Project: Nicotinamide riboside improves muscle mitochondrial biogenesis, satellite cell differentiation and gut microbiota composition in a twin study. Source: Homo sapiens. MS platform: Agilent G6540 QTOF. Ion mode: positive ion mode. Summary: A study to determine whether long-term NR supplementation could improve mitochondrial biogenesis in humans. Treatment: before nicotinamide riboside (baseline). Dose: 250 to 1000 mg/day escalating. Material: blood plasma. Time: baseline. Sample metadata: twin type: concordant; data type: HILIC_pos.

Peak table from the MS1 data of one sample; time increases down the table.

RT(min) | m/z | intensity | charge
8.49 | 226.159 | 5.2e2 | -
8.49 | 157.169 | 4.0e2 | -
8.49 | 413.263 | 3.9e2 | -
8.50 | 385.350 | 6.2e2 | -
8.50 | 212.145 | 3.7e2 | -
8.52 | 384.402 | 7.1e2 | -
8.52 | 600.467 | 4.7e2 | -
8.52 | 151.034 | 3.8e2 | -
8.54 | 193.143 | 5.7e2 | -
8.54 | 322.285 | 4.4e2 | -
8.55 | 350.327 | 9.0e2 | -
8.55 | 244.191 | 8.3e2 | -
8.55 | 112.039 | 6.0e2 | -
8.55 | 453.397 | 4.7e2 | -
8.55 | 565.568 | 4.7e2 | -
8.55 | 679.510 | 4.1e2 | -
8.55 | 282.903 | 3.8e2 | -
8.56 | 408.365 | 5.7e2 | -
8.58 | 132.102 | 9.1e2 | -
8.59 | 614.482 | 5.2e2 | -
8.59 | 165.110 | 5.0e2 | -
8.62 | 419.314 | 3.8e2 | -
8.63 | 237.232 | 5.9e2 | -
8.63 | 272.231 | 4.9e2 | -
8.63 | 266.223 | 4.8e2 | -
8.63 | 210.159 | 3.6e2 | -
8.64 | 540.443 | 4.3e2 | -
8.64 | 271.917 | 3.8e2 | -
8.65 | 366.371 | 3.8e2 | -
8.66 | 111.055 | 5.3e2 | -
8.66 | 123.055 | 4.7e2 | -
8.67 | 145.075 | 5.7e2 | -
8.67 | 340.351 | 5.1e2 | -
8.67 | 139.050 | 4.1e2 | -
8.68 | 312.360 | 5.3e2 | -
8.69 | 226.180 | 4.6e2 | -
8.70 | 157.134 | 4.5e2 | -
8.70 | 114.092 | 3.6e2 | -
8.72 | 227.176 | 8.8e2 | -
8.72 | 322.282 | 4.4e2 | -
8.73 | 218.983 | 9.1e2 | -
8.73 | 199.129 | 6.6e2 | -
8.73 | 157.169 | 4.3e2 | -
8.73 | 707.492 | 3.7e2 | -
8.73 | 162.126 | 3.5e2 | -
8.74 | 439.381 | 5.2e2 | -
8.74 | 924.015 | 4.1e2 | -
8.75 | 223.217 | 4.0e2 | -
8.75 | 211.002 | 3.7e2 | -
8.75 | 272.235 | 3.6e2 | -
8.76 | 364.340 | 5.1e2 | -
8.76 | 377.326 | 4.8e2 | -
8.77 | 158.154 | 1.0e3 | -
8.77 | 570.456 | 7.8e2 | -
8.77 | 214.918 | 4.4e2 | -
8.77 | 124.039 | 4.3e2 | -
8.78 | 272.231 | 5.9e2 | -
8.78 | 316.319 | 4.2e2 | -
8.79 | 276.196 | 8.5e2 | -
8.79 | 208.134 | 6.7e2 | -
8.79 | 658.510 | 4.1e2 | -
8.80 | 226.159 | 8.9e2 | -
8.80 | 239.081 | 5.5e2 | -
8.80 | 380.337 | 4.3e2 | -
8.80 | 366.374 | 4.1e2 | -
8.80 | 114.055 | 3.7e2 | -
8.81 | 147.056 | 4.8e2 | -
8.81 | 129.101 | 4.4e2 | -
8.82 | 123.056 | 8.1e2 | -
8.82 | 90.935 | 3.9e2 | -
8.82 | 243.291 | 3.7e2 | -
8.84 | 225.131 | 7.0e2 | -
8.84 | 195.186 | 5.7e2 | -
8.84 | 393.292 | 3.6e2 | -
8.86 | 538.538 | 3.7e2 | -
8.87 | 468.386 | 6.5e2 | -
8.87 | 271.916 | 4.9e2 | -
8.87 | 136.931 | 4.5e2 | -
8.87 | 209.136 | 4.3e2 | -
8.87 | 266.221 | 4.3e2 | -
8.88 | 227.174 | 7.1e2 | -
8.88 | 275.934 | 5.6e2 | -
8.88 | 675.675 | 5.3e2 | -
8.89 | 172.956 | 5.5e2 | -
8.89 | 161.071 | 5.3e2 | -
8.89 | 419.315 | 4.5e2 | -
8.89 | 395.359 | 3.9e2 | -
8.90 | 177.957 | 8.2e2 | -
8.90 | 358.092 | 4.6e2 | -
8.92 | 145.985 | 5.4e2 | -
8.92 | 151.035 | 5.0e2 | -
8.94 | 166.122 | 5.3e2 | -
8.95 | 584.473 | 3.9e2 | -
8.96 | 322.284 | 3.7e2 | -
8.96 | 600.467 | 3.7e2 | -
8.98 | 340.352 | 4.0e2 | -
8.98 | 369.381 | 3.9e2 | -
8.99 | 149.023 | 9.9e2 | -
8.99 | 395.165 | 5.4e2 | -
8.99 | 203.065 | 4.9e2 | -
